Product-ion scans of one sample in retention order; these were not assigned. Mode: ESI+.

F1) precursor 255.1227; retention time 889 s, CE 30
{"msms": [[244.921, 8750], [91.010, 10000], [62.061, 7974], [52.062, 9033]]}

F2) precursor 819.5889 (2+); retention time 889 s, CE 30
{"msms": [[838.558, 5107], [806.401, 4856], [749.836, 4399], [518.365, 9414], [504.348, 10000], [184.073, 5972], [150.357, 4351]]}

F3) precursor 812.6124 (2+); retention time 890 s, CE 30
{"msms": [[822.606, 267], [812.613, 388], [640.534, 233], [639.532, 201], [185.077, 235], [184.073, 10000]]}

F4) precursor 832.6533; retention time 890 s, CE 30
{"msms": [[774.603, 563], [742.195, 424], [301.628, 291], [184.073, 10000], [148.338, 292], [101.743, 353]]}

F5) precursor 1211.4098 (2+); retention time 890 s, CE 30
{"msms": [[1078.409, 1002], [823.614, 1114], [822.598, 3257], [800.620, 1355], [763.518, 2499], [639.531, 2260], [617.556, 909], [570.837, 846], [518.357, 827], [504.346, 1445], [464.122, 824], [184.073, 10000], [170.291, 944]]}

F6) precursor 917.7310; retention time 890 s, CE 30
{"msms": [[800.619, 653], [518.360, 426], [504.345, 595], [405.245, 235], [302.007, 271], [301.014, 641], [300.015, 699], [202.106, 232], [184.073, 10000], [162.831, 235]]}

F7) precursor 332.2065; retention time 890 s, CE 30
{"msms": [[318.520, 9541], [228.497, 10000], [81.428, 8320]]}

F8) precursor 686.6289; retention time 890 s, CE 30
{"msms": [[427.954, 4570], [172.302, 4285], [144.727, 4202], [113.059, 10000]]}

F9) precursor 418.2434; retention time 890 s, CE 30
{"msms": [[245.751, 7910], [106.910, 9092], [93.949, 9971], [78.905, 10000]]}

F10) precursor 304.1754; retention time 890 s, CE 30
{"msms": [[126.080, 9854], [87.758, 9395], [56.286, 9717], [52.934, 10000]]}

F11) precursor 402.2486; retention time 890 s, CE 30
{"msms": [[274.352, 7227], [248.075, 6147], [106.912, 6919], [89.246, 8032], [88.112, 10000], [70.790, 6138], [61.398, 6465]]}

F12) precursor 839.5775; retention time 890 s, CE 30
{"msms": [[185.077, 1061], [184.073, 10000], [162.955, 335], [125.000, 251]]}

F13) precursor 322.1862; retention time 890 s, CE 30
{"msms": [[155.988, 7881], [119.880, 8188], [115.791, 8682], [85.820, 9492], [69.996, 10000], [65.750, 9429]]}

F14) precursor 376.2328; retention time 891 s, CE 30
{"msms": [[285.764, 7334], [211.843, 8604], [153.263, 10000], [132.522, 9028], [95.154, 8735], [88.112, 9990], [75.856, 7983], [62.716, 9546]]}

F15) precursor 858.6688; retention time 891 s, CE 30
{"msms": [[800.616, 662], [184.073, 10000]]}

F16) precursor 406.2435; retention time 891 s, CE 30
{"msms": [[333.477, 9980], [206.923, 9448], [197.707, 8159], [185.958, 8672], [95.178, 8853], [65.629, 10000]]}

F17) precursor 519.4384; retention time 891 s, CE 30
{"msms": [[519.441, 10000], [159.005, 1416], [70.476, 1152], [69.534, 1367], [59.499, 1365]]}

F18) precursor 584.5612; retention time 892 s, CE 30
{"msms": [[566.545, 4780], [286.273, 3357], [266.041, 2844], [241.965, 3044], [235.762, 2915], [212.000, 2935], [199.237, 2573], [133.086, 7681], [89.060, 6079], [88.112, 10000]]}

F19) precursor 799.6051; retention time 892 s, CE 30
{"msms": [[184.073, 10000], [86.096, 291]]}

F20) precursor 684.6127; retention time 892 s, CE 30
{"msms": [[365.305, 10000], [359.255, 3352], [267.211, 3113], [211.887, 3264], [189.129, 3035], [189.080, 2947], [187.149, 3867], [153.930, 3435], [95.085, 3916]]}

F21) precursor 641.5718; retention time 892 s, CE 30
{"msms": [[173.080, 5928], [169.034, 4817], [113.060, 10000], [111.117, 6294], [97.101, 7373]]}

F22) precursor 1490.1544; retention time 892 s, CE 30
{"msms": [[396.487, 815], [184.073, 10000], [150.254, 842]]}

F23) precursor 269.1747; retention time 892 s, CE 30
{"msms": [[189.724, 9575], [138.013, 9634], [69.668, 10000], [65.161, 8994], [50.717, 9062]]}

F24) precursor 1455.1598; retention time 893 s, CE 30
{"msms": [[1308.202, 522], [801.625, 569], [800.619, 831], [184.073, 10000], [183.051, 550]]}

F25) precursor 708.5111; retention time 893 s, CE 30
{"msms": [[663.455, 2842], [607.393, 7700], [567.528, 4441], [551.328, 10000], [495.265, 9199], [439.205, 1772], [430.703, 1123]]}

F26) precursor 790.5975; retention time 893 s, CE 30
{"msms": [[592.581, 591], [255.719, 321], [186.078, 1045], [185.077, 1859], [184.073, 10000], [140.113, 311], [102.055, 543], [85.101, 410]]}

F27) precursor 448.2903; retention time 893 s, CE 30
{"msms": [[160.930, 4197], [155.170, 5015], [119.898, 4856], [97.065, 6504], [88.112, 10000]]}

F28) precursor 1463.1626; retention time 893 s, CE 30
{"msms": [[1077.131, 7124], [1023.307, 7637], [398.772, 7339], [184.073, 10000]]}

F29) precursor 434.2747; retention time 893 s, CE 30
{"msms": [[197.795, 10000], [171.834, 8325], [130.905, 8184], [71.085, 9644]]}

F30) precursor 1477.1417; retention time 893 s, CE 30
{"msms": [[825.087, 1087], [822.599, 10000], [764.542, 1091], [763.529, 7012], [739.135, 1049], [639.531, 7500], [617.553, 2981], [531.272, 834], [184.073, 4685]]}

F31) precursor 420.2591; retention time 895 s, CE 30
{"msms": [[298.291, 8599], [186.947, 10000], [155.100, 8364], [81.657, 9365], [54.844, 8447], [54.387, 8584]]}

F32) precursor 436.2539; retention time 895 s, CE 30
{"msms": [[149.024, 10000], [72.052, 1843], [61.761, 2113], [59.060, 2286]]}

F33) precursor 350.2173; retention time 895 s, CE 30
{"msms": [[300.658, 10000], [72.579, 8252]]}

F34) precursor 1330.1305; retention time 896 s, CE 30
{"msms": [[1011.734, 10000], [173.081, 8687], [145.400, 8418]]}

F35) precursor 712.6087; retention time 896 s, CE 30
{"msms": [[683.496, 8608], [489.114, 7905], [317.708, 7925], [275.326, 8770], [184.156, 10000]]}

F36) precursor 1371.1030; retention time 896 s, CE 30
{"msms": [[674.493, 3728], [575.543, 10000], [292.927, 3987], [281.527, 3560]]}

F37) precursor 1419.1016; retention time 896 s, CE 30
{"msms": [[283.165, 9277], [158.636, 10000]]}

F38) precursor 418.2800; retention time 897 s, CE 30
{"msms": [[267.047, 6064], [244.003, 6729], [171.834, 4956], [88.112, 10000], [81.902, 5498]]}

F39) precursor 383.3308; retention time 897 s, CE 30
{"msms": [[383.329, 10000], [143.095, 2917], [88.345, 3196], [78.217, 3518], [60.746, 3228], [59.593, 3540]]}

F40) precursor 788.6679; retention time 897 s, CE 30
{"msms": [[184.073, 10000], [86.096, 265]]}

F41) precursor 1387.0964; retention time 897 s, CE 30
{"msms": [[592.540, 961], [591.534, 10000]]}

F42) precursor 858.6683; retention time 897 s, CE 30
{"msms": [[184.073, 10000], [106.987, 562], [94.586, 739]]}

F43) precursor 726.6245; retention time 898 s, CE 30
{"msms": [[268.260, 9326], [207.217, 8218], [202.488, 9243], [190.055, 8652], [160.231, 10000]]}

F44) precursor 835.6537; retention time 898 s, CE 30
{"msms": [[592.574, 10000], [591.568, 1868], [564.004, 1591], [377.035, 1542], [184.073, 9541], [130.006, 1326], [102.054, 7686]]}

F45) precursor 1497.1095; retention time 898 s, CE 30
{"msms": [[592.538, 5098], [591.535, 10000], [359.257, 6333], [184.074, 8794]]}

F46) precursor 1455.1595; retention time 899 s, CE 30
{"msms": [[184.074, 10000], [177.750, 1508]]}

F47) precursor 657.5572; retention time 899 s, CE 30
{"msms": [[222.744, 2549], [173.080, 3948], [133.086, 5845], [125.904, 2529], [113.060, 10000], [111.116, 2705], [89.060, 3445]]}

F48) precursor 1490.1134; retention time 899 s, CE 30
{"msms": [[618.552, 4045], [617.550, 5737], [592.537, 4158], [591.534, 5195], [184.073, 10000], [174.928, 638]]}

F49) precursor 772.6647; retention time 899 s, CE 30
{"msms": [[631.556, 2164], [630.548, 235], [617.549, 278], [601.111, 203], [589.522, 227], [185.077, 451], [184.073, 10000], [118.123, 310], [93.070, 203], [86.097, 313]]}

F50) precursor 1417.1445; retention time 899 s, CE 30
{"msms": [[1141.411, 3784], [904.553, 3525], [184.073, 10000], [160.101, 3042]]}

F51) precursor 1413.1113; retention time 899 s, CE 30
{"msms": [[748.410, 4321], [617.556, 10000], [196.158, 3865], [184.073, 6050]]}

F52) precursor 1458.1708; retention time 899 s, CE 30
{"msms": [[591.533, 10000], [339.289, 4351], [194.233, 1157], [184.074, 2161]]}

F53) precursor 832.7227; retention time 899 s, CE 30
{"msms": [[807.891, 2888], [184.073, 10000], [111.967, 2588], [111.117, 2422]]}

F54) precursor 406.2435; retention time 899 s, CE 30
{"msms": [[130.277, 7847], [121.192, 8975], [114.022, 9707], [111.629, 8276], [97.101, 10000], [85.511, 8525], [64.310, 9062], [62.501, 9473]]}

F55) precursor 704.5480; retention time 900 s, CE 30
{"msms": [[575.774, 4221], [341.296, 5806], [340.294, 10000], [251.877, 3848], [217.138, 3843], [114.031, 3787]]}

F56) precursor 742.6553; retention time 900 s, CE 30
{"msms": [[601.546, 329], [364.292, 727], [363.290, 285], [244.081, 231], [229.781, 227], [184.074, 618], [160.013, 240], [138.116, 215], [109.101, 267], [97.065, 218], [95.086, 254], [88.112, 10000]]}

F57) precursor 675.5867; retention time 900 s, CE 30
{"msms": [[532.874, 2710], [478.933, 3425], [285.243, 10000], [263.065, 2883], [114.062, 3862], [113.060, 9077], [99.135, 2869], [83.049, 3301]]}

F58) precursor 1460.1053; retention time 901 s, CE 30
{"msms": [[592.537, 7720], [591.532, 10000], [434.041, 1031], [390.277, 1478], [340.293, 1929], [339.289, 5825], [295.171, 1019], [204.834, 911], [184.074, 3328]]}

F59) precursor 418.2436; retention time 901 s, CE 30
{"msms": [[208.248, 9834], [130.852, 8262], [88.112, 10000], [74.097, 9819], [73.056, 8848]]}

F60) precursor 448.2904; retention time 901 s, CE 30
{"msms": [[366.069, 3701], [276.305, 2876], [172.091, 3008], [150.133, 2769], [139.996, 3521], [88.112, 10000]]}

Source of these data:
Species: Caenorhabditis elegans
Instrument: Thermo Orbitrap ID-X Tribrid
Medium: NGM plates with OP50, 51 mM NaCl
Genotype: wild type
Material: whole worms (day 1 adults)
Time: day 1 adult
Method: positive mode lipidomics, C18
Sample: sample source: C.Elegans tissue
Project: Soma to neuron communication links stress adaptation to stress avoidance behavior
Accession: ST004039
